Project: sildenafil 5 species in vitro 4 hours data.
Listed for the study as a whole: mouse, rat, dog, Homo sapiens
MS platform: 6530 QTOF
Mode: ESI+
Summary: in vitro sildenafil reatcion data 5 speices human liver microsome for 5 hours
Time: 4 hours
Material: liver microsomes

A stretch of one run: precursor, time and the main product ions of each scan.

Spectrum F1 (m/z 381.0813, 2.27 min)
<mass_to_charge>377.1140 352.2425 332.3438 327.1100 284.8820 274.7504 225.2129 212.8491 184.0593 169.9855 140.9386 137.0587 130.8437 128.8866 119.9863 111.9003 110.1210 110.0700</mass_to_charge>
<rel>956 818 981 779 1072 997 816 1301 912 814 894 4907 807 992 801 804 994 10000</rel>

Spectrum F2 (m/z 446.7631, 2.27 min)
<mass_to_charge>214.8519 213.8547 213.2637 212.8510 176.8996 174.8978</mass_to_charge>
<rel>2458 300 274 10000 292 1332</rel>

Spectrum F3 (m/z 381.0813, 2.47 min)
<mass_to_charge>367.4221 357.2882 349.7647 330.1454 252.1908 248.9423 220.9145 201.2197 182.9660 178.9410 170.9122 147.0455 129.1348 112.1140 108.0821 108.0460</mass_to_charge>
<rel>526 600 528 599 506 524 6694 1901 686 656 1049 1877 3596 10000 526 3447</rel>

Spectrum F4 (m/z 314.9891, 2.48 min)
<mass_to_charge>294.1160 276.3381 216.1507 203.1219 202.9409 202.9066 192.1855 190.8354 187.1324 187.1071 184.9055 182.1838 173.0913 166.1042 143.9052 139.0356 118.9212 102.9424</mass_to_charge>
<rel>771 863 10000 695 1422 2705 651 792 660 862 5708 792 3267 673 790 663 2279 2595</rel>

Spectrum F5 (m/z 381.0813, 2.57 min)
<mass_to_charge>344.8322 322.8628 298.8070 289.0154 285.0570 282.8513 227.8678 220.9176 218.9873 202.9844 202.9097 201.1501 200.9158 198.1434 198.0954 183.8018 163.8984 159.0930 139.9481 136.0623 133.9527 129.1662 129.1334 119.0348 112.1132</mass_to_charge>
<rel>1040 1339 446 474 782 1027 1667 4509 474 729 5288 451 3313 897 1735 510 448 4009 454 2365 454 637 1847 2546 10000</rel>

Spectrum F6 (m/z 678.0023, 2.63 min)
<mass_to_charge>447.9764 427.9584 410.9097 400.9144 368.0185 351.9972 350.0762 330.9348 330.0565 313.9340 312.9299 312.0525 299.0904 294.9168 251.0900 234.9016 218.8988 216.9047 212.8484 203.0499 174.8952 174.0233 136.0596 135.0498 134.9845 130.0622 124.9826 120.0789</mass_to_charge>
<rel>4192 1584 2627 2125 5864 3081 2045 9766 10000 2417 2268 3982 2311 2484 1605 1841 3098 2310 7227 1674 5112 2102 4067 5190 4280 2957 2026 2006</rel>

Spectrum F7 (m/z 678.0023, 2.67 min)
<mass_to_charge>447.9751 426.9492 410.9109 358.9231 350.0049 336.9791 332.9379 331.9361 330.9424 330.0616 314.9353 313.0457 312.9358 312.0552 296.0714 295.0023 264.1402 250.0923 232.0775 216.9068 214.9386 212.8556 175.0219 174.8944 174.0261 134.9885 129.0921 119.0352</mass_to_charge>
<rel>1333 1404 1238 1449 2751 2529 1447 2406 10000 8408 1172 1265 1901 4316 1231 996 1027 1604 985 4148 1047 5581 1171 3232 1051 1913 1777 1998</rel>

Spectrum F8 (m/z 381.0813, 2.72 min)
<mass_to_charge>325.8636 315.8051 295.1983 268.7682 259.8765 234.8718 233.1317 232.7839 223.8067 220.9294 209.8604 202.9066 190.9558 190.9025 186.9036 184.8921 176.1702 169.0464 168.1899 159.1255 140.9704 136.0614 129.1378 113.1143 113.0058 112.1111 107.9156</mass_to_charge>
<rel>832 1506 595 648 1489 865 742 1570 1387 924 944 1765 831 1365 1016 1777 687 648 585 832 1068 4062 8652 1848 1666 10000 742</rel>

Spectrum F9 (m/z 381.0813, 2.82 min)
<mass_to_charge>347.3387 326.6805 312.2560 294.0319 278.7434 276.8297 250.1365 244.9251 221.2805 221.0063 220.9224 220.0887 217.1466 202.9004 184.9046 183.0110 182.9659 178.9455 177.0317 176.9910 161.0164 136.0603 132.1302 132.0611 123.0550 118.9180 112.1071 108.0482</mass_to_charge>
<rel>630 718 1309 602 575 914 646 1199 674 1079 10000 744 1349 2234 2411 806 2329 1517 668 3501 624 5103 724 6587 3181 2001 3511 2856</rel>

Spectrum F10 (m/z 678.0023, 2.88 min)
<mass_to_charge>545.9448 511.9672 458.1693 448.0018 424.8600 412.9194 410.9021 394.7184 351.0136 350.0050 343.1890 331.9418 331.0915 331.0509 330.9398 330.0681 313.9214 312.9218 312.0507 300.9989 296.8577 294.9220 250.0854 232.0780 216.9057 214.9411 176.9912 176.0212</mass_to_charge>
<rel>2686 1085 1238 1611 1715 1887 1307 930 1222 4104 1191 2683 930 1032 7280 10000 1049 9272 4255 1705 1102 2015 2010 1964 5635 2133 1569 1107</rel>

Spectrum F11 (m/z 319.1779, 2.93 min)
<mass_to_charge>232.1422 220.9200 215.1382 214.8349 214.1346 202.9042 200.9101 200.1181 199.1040 187.1043 184.9077 182.9063 182.0796 174.1047 172.0854 171.0911 168.9002 162.1082 161.0980 160.0883 152.9020 148.0936 146.0740 133.0869 132.0824 131.0583 121.0745 120.9525</mass_to_charge>
<rel>2593 2028 1218 2313 10000 4614 1449 1118 2350 1451 1185 2123 1417 1355 2136 1460 1543 1903 2815 6484 1569 6904 3601 1622 1927 1196 7329 1631</rel>

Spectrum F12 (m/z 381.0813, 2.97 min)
<mass_to_charge>360.8571 305.9184 263.8213 241.8050 239.8617 220.9276 215.8775 202.9020 202.0203 194.9575 193.1170 186.9206 166.8764 162.1916 150.0564 130.0462 129.1339 122.1017 122.0705 112.1091 102.9374</mass_to_charge>
<rel>914 2239 876 1362 1727 3987 1223 10000 812 4011 2937 3367 2450 673 6079 626 5991 923 1727 3025 1422</rel>

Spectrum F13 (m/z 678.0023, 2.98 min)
<mass_to_charge>535.3322 471.2355 465.9793 448.6891 447.9733 410.8885 368.0129 352.0134 350.0096 348.9326 342.9070 332.9317 331.9340 330.9441 330.0635 312.9370 312.0516 301.1801 234.9035 232.9482 232.0724 216.9072 214.9534 189.0146 174.0113 137.0688 136.0612 134.9800</mass_to_charge>
<rel>1321 1178 2035 943 1447 4421 1144 1033 3630 2820 989 1691 943 3298 5483 1313 10000 1632 1582 1185 2576 5601 3840 1744 1720 3086 2881 2141</rel>

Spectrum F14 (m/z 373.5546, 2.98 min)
<mass_to_charge>320.7596 313.0488 204.0619 200.9234 186.0532 177.0683 176.9927 176.0787 158.0649 150.0493 138.0479 137.0651 136.9290 136.1400 136.0622 126.0728 125.0686 123.0528 122.0602 120.0798 119.0386 109.0473 108.0445</mass_to_charge>
<rel>202 298 482 201 399 342 516 333 233 219 320 1317 445 217 10000 232 690 602 363 648 1061 793 4392</rel>

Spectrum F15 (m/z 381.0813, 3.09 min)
<mass_to_charge>309.7828 293.7805 284.0360 282.8647 280.8845 246.9330 245.7355 245.1371 240.0283 227.8681 221.2473 220.9193 217.0959 216.8883 214.0732 204.0232 202.9084 178.0747 168.0374 161.8961 139.0439 137.0634 136.1173 136.0620 129.1444 125.0684 112.9880 112.1086</mass_to_charge>
<rel>891 872 786 1904 607 1638 1471 1207 5513 4072 1943 6680 1039 4580 2161 624 3618 1740 2253 2413 4900 7988 1184 10000 1934 2068 2939 797</rel>

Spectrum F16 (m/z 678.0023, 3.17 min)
<mass_to_charge>616.8333 601.7472 567.5023 557.3376 520.7812 432.2450 410.8933 402.8227 369.0204 352.0558 352.0202 350.0162 330.9424 330.0647 312.9205 296.9077 282.8966 271.1716 237.0884 232.9511 216.9026 214.9559 212.8466 203.2334 198.1339 176.9938 174.0127 129.0980</mass_to_charge>
<rel>1123 1956 1194 1137 1327 2756 4131 1885 2351 1544 2351 4021 10000 9565 3513 1615 1331 2330 1802 3218 2305 1747 1296 1124 2374 1309 2788 3308</rel>

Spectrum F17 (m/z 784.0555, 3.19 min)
<mass_to_charge>615.0219 557.0120 529.7249 508.6605 499.9313 465.9963 447.9794 437.9690 429.9734 419.9811 410.9061 368.0189 357.1409 350.0127 332.9362 331.0554 330.9436 330.0589 316.7862 313.0507 312.0437 250.0858 222.0734 204.0619 174.0123 136.0536 123.0635 108.0407</mass_to_charge>
<rel>1987 2119 6353 4485 2874 2756 10000 5098 2661 2661 3701 2629 2101 8193 7026 2079 4258 4521 2004 3350 2874 3477 1976 3394 4429 2524 2971 2651</rel>

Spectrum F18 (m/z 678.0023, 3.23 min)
<mass_to_charge>547.9553 489.7514 487.1974 466.9879 447.9926 410.9053 386.0732 386.0131 368.0086 350.9971 350.0001 331.9163 331.3372 331.0558 330.9460 330.0655 312.9335 312.0529 296.9266 233.9585 232.0715 214.0683 213.1222 176.0224 174.0179 137.0595 136.0554 111.0875</mass_to_charge>
<rel>2520 1180 896 1610 2563 4856 887 2346 1462 1012 10000 2820 944 1066 5376 6304 7422 2864 892 1259 3433 1992 1772 3125 3984 2832 1241 1956</rel>

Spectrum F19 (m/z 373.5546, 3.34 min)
<mass_to_charge>293.8195 284.0268 282.8734 280.8771 262.8707 261.8773 206.0692 204.0850 150.0540 137.0664 136.9242 136.0629 134.0537 124.0393 122.0632 119.0384 110.0522 108.0441 106.0652 102.9968</mass_to_charge>
<rel>202 242 203 349 327 201 256 367 288 342 300 10000 367 320 511 1235 349 3127 212 497</rel>

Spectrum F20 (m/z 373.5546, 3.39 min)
<mass_to_charge>284.0354 231.8581 222.0728 220.9146 214.0753 204.0633 198.8841 178.0688 176.9984 150.0553 137.0627 136.9274 136.0623 130.0644 119.0337 108.0452</mass_to_charge>
<rel>279 412 233 216 237 551 636 365 250 274 1359 439 10000 210 707 4048</rel>

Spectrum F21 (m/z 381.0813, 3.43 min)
<mass_to_charge>360.9196 306.8719 303.9115 293.7794 280.8871 250.0708 244.9228 234.2515 233.0918 221.0859 220.9190 220.8545 216.8989 203.2187 202.9112 190.8479 185.0514 174.0774 154.9697 137.0654 136.9285 136.0598 131.0431 129.0612 122.0162 120.0750 119.0485 112.1093</mass_to_charge>
<rel>3264 3171 980 1571 1781 2313 1272 975 2025 1129 10000 3198 2898 1050 5283 2117 1572 1188 2130 1113 2891 7334 2004 1340 1993 2455 1863 2717</rel>

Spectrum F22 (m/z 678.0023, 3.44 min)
<mass_to_charge>540.7430 465.9933 459.2406 445.7179 412.7449 408.9602 395.7403 369.0217 368.0157 350.8442 330.9428 330.0622 312.0471 284.1565 282.9219 270.1296 262.1199 230.9001 216.9221 216.8344 215.9546 193.0470 174.0110 166.0843 136.0869 136.0595 129.1049 110.0715</mass_to_charge>
<rel>1782 6270 1632 1594 1423 1893 4133 3071 6548 1897 6094 3367 2937 5459 2267 3845 1351 5063 1779 1605 2245 6411 3164 2111 2808 4348 10000 1698</rel>

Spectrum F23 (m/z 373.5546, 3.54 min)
<mass_to_charge>312.0521 282.8752 280.8809 262.8779 249.8746 222.0722 220.9203 205.0624 204.0693 202.0715 198.8884 176.0733 150.0567 137.0615 136.0621 130.0669 125.0720 122.0614 119.0367 109.0517 108.0442</mass_to_charge>
<rel>396 345 392 268 296 339 349 237 506 477 353 912 432 391 10000 435 955 321 1871 808 2954</rel>

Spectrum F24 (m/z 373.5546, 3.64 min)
<mass_to_charge>345.7198 320.0494 262.9198 260.8687 204.0623 187.0581 181.8692 176.9914 160.9445 158.9825 154.8983 150.0517 149.0751 137.0600 136.0618 130.0646 126.0551 125.0728 123.0507 122.9805 122.0601 120.0809 119.0343 110.0522 109.0449 108.0453 103.0553</mass_to_charge>
<rel>260 226 248 219 577 321 234 757 208 542 267 248 223 213 10000 301 208 204 293 434 202 300 2467 246 657 4297 274</rel>

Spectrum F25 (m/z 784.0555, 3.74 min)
<mass_to_charge>699.5810 640.3152 631.9874 616.9560 613.9486 573.0464 555.0127 476.9970 465.9852 437.9645 424.0592 419.9594 380.9062 368.0150 350.0007 342.9930 341.9991 339.9958 331.9305 330.9447 330.0722 320.9951 314.0202 302.0446 301.0546 215.9525 136.0690 101.1262</mass_to_charge>
<rel>3315 1641 2595 3464 4224 1924 3286 5347 3022 4375 2192 2153 1575 6377 10000 1489 4780 8271 2844 5552 3103 2673 3496 1565 1484 4089 2593 1747</rel>

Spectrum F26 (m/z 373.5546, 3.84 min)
<mass_to_charge>312.0441 282.8848 223.0742 204.0661 177.0838 176.9912 175.9147 165.0584 159.0674 148.0415 138.0553 137.0634 136.9279 136.0625 130.0607 125.0711 122.0615 120.0378 119.0364 109.0562 108.0454 106.0273</mass_to_charge>
<rel>206 207 301 622 311 558 201 207 207 225 223 325 280 10000 260 518 317 293 1113 497 3337 291</rel>

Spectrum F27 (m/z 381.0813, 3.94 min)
<mass_to_charge>340.8618 324.8513 312.0302 304.8348 282.8879 276.9025 274.8411 264.8589 262.8958 258.9482 258.8647 234.9330 220.9175 217.8633 214.0733 207.9285 202.9128 200.9165 194.9569 190.9489 167.0945 167.0677 137.0763 136.0602 124.0029 123.0620 121.0229 108.0427</mass_to_charge>
<rel>387 1054 2437 1320 904 1873 967 1425 847 430 1589 3789 9150 539 2218 635 1066 744 3062 528 634 780 689 10000 1289 898 1530 4067</rel>

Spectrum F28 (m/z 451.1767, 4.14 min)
<mass_to_charge>363.0832 319.8373 311.1482 310.1533 309.1326 301.0313 297.1398 295.9861 282.1071 281.1003 280.0890 270.0685 265.0620 263.0881 256.8778 253.1102 252.0704 250.8828 238.1979 237.0811 236.0515 225.0894 203.0924 183.0555 147.0460 119.0551 115.0414 104.0499</mass_to_charge>
<rel>5679 1296 4275 2595 10000 3435 1844 2037 5532 8062 5049 2852 2207 2347 2510 2620 1194 1342 1958 1317 2069 2908 1816 1899 1659 1184 1300 1362</rel>

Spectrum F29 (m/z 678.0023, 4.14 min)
<mass_to_charge>651.8890 631.5614 568.3776 534.4031 532.2203 496.1757 496.1117 466.9941 465.9873 454.7379 443.6800 411.9075 377.9871 349.9910 349.4025 332.9806 332.9256 330.9344 330.0518 326.0083 312.0573 300.8902 289.9480 288.8524 284.3154 270.0468 263.9474 209.1249</mass_to_charge>
<rel>543 528 889 792 1678 627 3157 738 857 2008 670 2842 734 981 554 521 740 10000 831 729 636 1251 2389 558 1062 4885 629 5107</rel>

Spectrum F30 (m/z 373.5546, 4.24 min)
<mass_to_charge>320.0435 299.0462 204.0606 200.9248 179.9436 176.9939 171.0014 149.0112 148.0379 137.0670 136.0622 130.0630 128.0544 125.0705 123.0518 122.9817 122.0639 120.0395 119.0352 111.0831 109.0455 108.0445 106.0287</mass_to_charge>
<rel>331 206 246 235 278 231 404 307 259 1082 10000 751 290 234 211 248 410 286 1210 300 1086 4827 607</rel>

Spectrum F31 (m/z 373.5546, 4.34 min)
<mass_to_charge>320.0453 204.0603 202.9031 198.8814 180.8609 176.0660 162.0531 159.0957 158.0604 156.0603 150.0537 148.0692 137.0591 136.9304 136.8730 136.0618 133.0527 132.0790 124.0433 123.0571 122.0628 119.0341 118.0585 109.0471 108.0448 106.0629</mass_to_charge>
<rel>221 707 212 257 548 405 303 288 211 266 205 460 1117 439 235 10000 247 237 260 419 462 1148 219 713 4910 831</rel>

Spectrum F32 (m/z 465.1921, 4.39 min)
<mass_to_charge>447.1808 376.0909 375.0986 374.7706 371.7810 366.7557 320.7903 311.1544 310.1339 309.1348 308.8767 283.1357 282.1078 281.1037 271.0213 268.1338 246.0406 240.0896 239.1328 223.1518 211.1065 210.0985 208.1034 177.1277 170.0651 164.0783 116.0491 114.9348</mass_to_charge>
<rel>823 1028 901 2712 2473 1124 1289 1075 1796 4529 1503 1948 3086 10000 2854 5479 2268 1945 2026 2732 984 2476 974 1724 2810 2507 4204 991</rel>

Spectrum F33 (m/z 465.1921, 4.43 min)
<mass_to_charge>447.1870 390.1210 389.7918 363.1022 362.0793 345.0540 334.8150 329.0652 311.8198 311.1130 310.1403 309.1345 308.1324 305.8057 295.1198 283.2469 283.1182 282.1536 281.0987 280.0826 266.0762 265.0929 253.0841 249.8689 239.0802 214.9393 172.0766 155.0667</mass_to_charge>
<rel>1929 2402 2225 1729 1915 2482 1820 1844 1561 3477 6519 8579 1849 2351 2983 1622 1709 4561 10000 3984 2167 1848 3130 1562 4968 3279 2705 2937</rel>

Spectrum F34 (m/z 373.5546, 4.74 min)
<mass_to_charge>320.0564 303.0433 302.0431 284.0331 282.8535 280.8892 222.0676 204.0618 196.0920 178.9439 178.0766 162.0573 160.0703 158.0529 150.0507 148.0337 137.0637 136.0613 134.0340 131.0493 130.0646 123.0576 119.0385 109.0474 108.0448 106.0356</mass_to_charge>
<rel>353 442 260 306 271 1144 1013 337 214 353 381 420 266 529 346 475 1362 10000 232 296 1029 496 465 903 3401 238</rel>

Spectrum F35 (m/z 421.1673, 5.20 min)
<mass_to_charge>326.7859 317.1016 314.8212 302.9012 301.7951 297.1392 292.8592 281.1380 271.9437 270.1126 269.1088 268.1039 255.0808 244.0768 243.1098 240.0734 221.1064 212.0744 211.9677 200.0772 182.0708 179.9583 171.0534 148.0378 145.0378 136.0549 128.0954 116.0492</mass_to_charge>
<rel>1061 1591 851 1218 1096 1705 1090 674 1796 4143 10000 1622 2112 1111 905 1237 848 894 776 931 2100 671 2507 639 1479 705 1475 1301</rel>

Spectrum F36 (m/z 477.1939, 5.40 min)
<mass_to_charge>459.1782 457.8748 375.1129 340.8785 329.0677 327.1499 312.8304 311.1461 310.1447 309.1341 298.1024 296.8253 296.1295 294.0982 283.1092 282.1020 281.1073 279.0916 269.0696 256.9545 227.0917 225.0920 222.0796 167.0820 162.0665 137.0568 136.0564 129.0668</mass_to_charge>
<rel>10000 1621 5801 2222 4814 3618 1930 9927 5444 6323 1630 2825 1726 3550 9277 3645 9175 2688 1819 5063 3372 2321 1613 1636 1971 3245 1648 2961</rel>

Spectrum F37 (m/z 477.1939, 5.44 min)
<mass_to_charge>461.1021 459.1944 387.7846 377.9070 377.8682 343.1281 322.8813 321.0695 312.1551 311.1546 310.1367 299.1120 297.0988 283.1058 281.1148 258.0664 254.0731 253.1093 243.1422 238.8697 214.1030 211.0615 184.0665 166.9822 162.0712 136.0532 135.0843 118.9150</mass_to_charge>
<rel>1147 5635 7622 1138 1647 1338 1364 2791 1045 1549 9492 1652 3367 4189 10000 6431 5400 2756 2651 1259 6118 2957 1261 3184 2549 4509 6592 2791</rel>

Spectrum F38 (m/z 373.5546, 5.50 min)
<mass_to_charge>314.8117 262.8793 260.8753 258.8137 241.0934 240.8766 232.9409 220.9197 208.9261 204.0652 194.0791 187.0314 176.0634 166.0800 158.0531 150.0633 148.0553 137.1518 137.0579 136.9304 136.1438 136.0613 132.0475 125.0705 121.0850 118.9186 109.0475 108.0431</mass_to_charge>
<rel>368 361 982 308 217 433 542 437 608 490 206 213 436 342 354 285 526 229 966 362 276 10000 253 405 351 628 1184 5112</rel>

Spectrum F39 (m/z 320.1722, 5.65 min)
<mass_to_charge>258.8294 242.9186 221.0826 220.9171 214.8522 209.1777 202.9816 202.9085 200.9328 194.9010 184.8821 182.9160 170.9095 170.1049 164.1070 159.9198 155.0780 142.9469 140.9546 126.9892 125.0620 118.9291</mass_to_charge>
<rel>1760 294 353 1093 1001 295 704 10000 1707 550 992 829 782 356 2178 1583 4785 3396 2959 2759 4165 998</rel>

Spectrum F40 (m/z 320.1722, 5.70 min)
<mass_to_charge>314.7056 295.9344 283.8519 282.8807 220.9236 204.8270 203.8474 203.0876 202.9080 183.9211 161.8948 159.9057 158.9526 158.8988 140.9525 140.9172 135.9002 135.0337 134.8913 120.9541 118.9114 102.8968 100.0532</mass_to_charge>
<rel>321 307 519 976 1223 1630 800 492 10000 2261 1301 310 492 961 1538 555 1294 315 1886 1171 433 307 1671</rel>

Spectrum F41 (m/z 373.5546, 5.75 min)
<mass_to_charge>340.8607 280.8826 269.8403 262.8809 240.0358 222.0791 213.0315 186.0868 162.0548 160.0757 148.0650 148.0320 146.0539 137.0596 136.0620 133.0973 120.0806 120.0423 119.0333 108.0436 107.0469 106.0247</mass_to_charge>
<rel>291 1148 233 304 349 594 284 218 583 280 656 923 558 930 10000 908 616 396 954 2722 559 792</rel>

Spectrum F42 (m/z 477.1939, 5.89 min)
<mass_to_charge>460.1831 375.1159 346.0598 331.2819 330.7993 329.0707 327.1561 311.1500 310.1427 309.1347 298.0967 297.0964 283.1094 282.9076 282.1065 281.1041 280.0930 266.0680 265.1493 253.1049 240.1138 237.0797 235.0428 226.0865 214.1111 171.0997 163.0592 160.0504</mass_to_charge>
<rel>1190 3257 1383 955 905 923 972 1593 2101 4309 900 4500 1283 952 6816 10000 1547 1313 825 2019 1144 1191 823 1616 1829 1235 1654 1353</rel>

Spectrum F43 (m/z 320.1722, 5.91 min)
<mass_to_charge>258.0862 246.8333 238.9379 234.0856 232.9411 232.8762 220.9581 220.9110 202.9123 196.8676 184.9047 182.9098 179.0564 158.9218 141.8840 140.9531 136.9268 126.0627 125.9050 122.9503 121.9594 120.9871 112.1102 103.9411</mass_to_charge>
<rel>1385 528 519 532 521 3015 558 2094 7910 2778 3228 1144 5752 947 1144 3638 2042 4258 10000 4280 1511 1742 1595 3621</rel>

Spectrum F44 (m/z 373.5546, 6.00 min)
<mass_to_charge>320.0456 282.8835 280.8824 263.8235 262.8759 240.0825 216.8671 215.0806 198.0191 178.0703 160.9761 160.9512 159.0643 152.9109 151.0624 148.0404 146.9775 138.0633 137.0691 136.1304 136.0620 131.0718 125.0669 123.0573 119.0360 111.0848 109.0475 108.0447</mass_to_charge>
<rel>390 238 231 468 263 351 259 235 737 422 298 353 319 282 214 331 357 303 1179 269 10000 474 764 329 739 598 955 3640</rel>

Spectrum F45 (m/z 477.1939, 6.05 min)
<mass_to_charge>459.1776 402.8217 382.8336 377.1264 375.1072 311.1494 310.1377 309.1320 297.0930 292.1183 284.1171 283.1070 282.1074 281.1012 280.0842 277.1098 276.0938 269.0673 265.1066 253.0997 251.0813 243.0235 236.0782 226.1017 210.0948 174.0711 120.0555 119.0255</mass_to_charge>
<rel>2380 553 602 565 956 1478 4224 6123 1412 722 1566 715 5381 10000 571 1448 945 637 1566 1105 573 654 901 609 1276 1544 553 644</rel>

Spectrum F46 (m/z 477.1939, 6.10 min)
<mass_to_charge>460.1692 459.1614 375.1165 347.0796 329.0539 323.8839 311.1450 310.1398 309.1381 299.1017 297.0912 294.1166 283.1115 282.1076 281.7952 281.1039 280.0938 276.0931 271.0343 266.0731 265.1012 253.0836 252.0854 199.1386 199.1054 168.0409 154.0652 131.0431</mass_to_charge>
<rel>873 666 642 706 839 584 1112 1364 3330 627 2213 800 2346 3003 536 10000 3906 402 681 468 643 1176 546 786 776 848 1207 587</rel>

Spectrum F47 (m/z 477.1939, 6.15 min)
<mass_to_charge>459.1788 375.0990 340.8249 324.1534 315.7955 313.0620 311.1404 310.1414 309.1365 300.8984 298.0953 297.1013 282.1042 281.0998 280.0930 278.1315 277.1045 274.0880 266.0826 259.0601 253.1011 253.0551 251.0851 241.1082 238.1034 237.0826 236.0794 224.8586</mass_to_charge>
<rel>2903 452 1039 1064 553 733 1765 2023 2034 662 929 1594 1476 10000 765 555 1229 708 1332 479 1787 480 710 865 893 1131 1381 963</rel>

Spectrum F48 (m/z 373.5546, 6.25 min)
<mass_to_charge>321.7690 320.0477 286.7959 262.8700 222.0649 221.8405 220.9144 214.0711 204.0672 192.0610 186.0564 178.0710 177.0443 176.9930 175.0919 165.0700 160.9293 148.0783 137.0583 136.0619 134.0568 130.0650 123.0558 122.0606 119.0518 109.0470 108.0453 106.0308</mass_to_charge>
<rel>447 616 691 309 1652 359 372 334 789 1478 493 553 326 558 925 477 296 1388 1198 10000 469 1758 544 493 1025 864 5801 280</rel>

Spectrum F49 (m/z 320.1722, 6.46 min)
<mass_to_charge>263.1055 262.8852 224.9807 221.1421 220.9176 214.8592 212.8603 212.8364 209.1617 204.9847 204.1374 203.7888 203.0387 202.9970 202.9144 200.9507 194.8637 182.9220 158.9254 157.0730 153.1180 134.9474</mass_to_charge>
<rel>461 443 289 385 1721 1444 577 768 1967 468 450 626 288 673 10000 627 767 252 819 294 288 3953</rel>

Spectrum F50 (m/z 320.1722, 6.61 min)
<mass_to_charge>258.8308 256.9357 238.8696 220.9216 220.1195 220.0574 214.8670 208.9622 208.9101 202.9096 200.9137 152.9497 148.9043 141.8902 134.8850 125.0652 120.9489 118.9538 104.9390</mass_to_charge>
<rel>1553 632 1604 726 734 4380 1155 621 848 10000 3213 2705 1447 1924 3372 539 3064 518 957</rel>

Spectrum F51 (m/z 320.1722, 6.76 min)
<mass_to_charge>300.8109 264.8524 253.9256 243.8474 223.0352 222.8472 220.9256 204.1168 203.7871 202.9114 200.9289 181.9207 163.9834 159.9286 159.8972 159.0480 152.9064 140.9547 135.1047 124.9655 118.9174 108.0455 104.9443 104.1374 100.0514</mass_to_charge>
<rel>465 565 555 554 507 3970 3596 469 842 10000 2727 555 1614 738 3381 2225 2869 2920 507 473 930 482 4346 461 4807</rel>
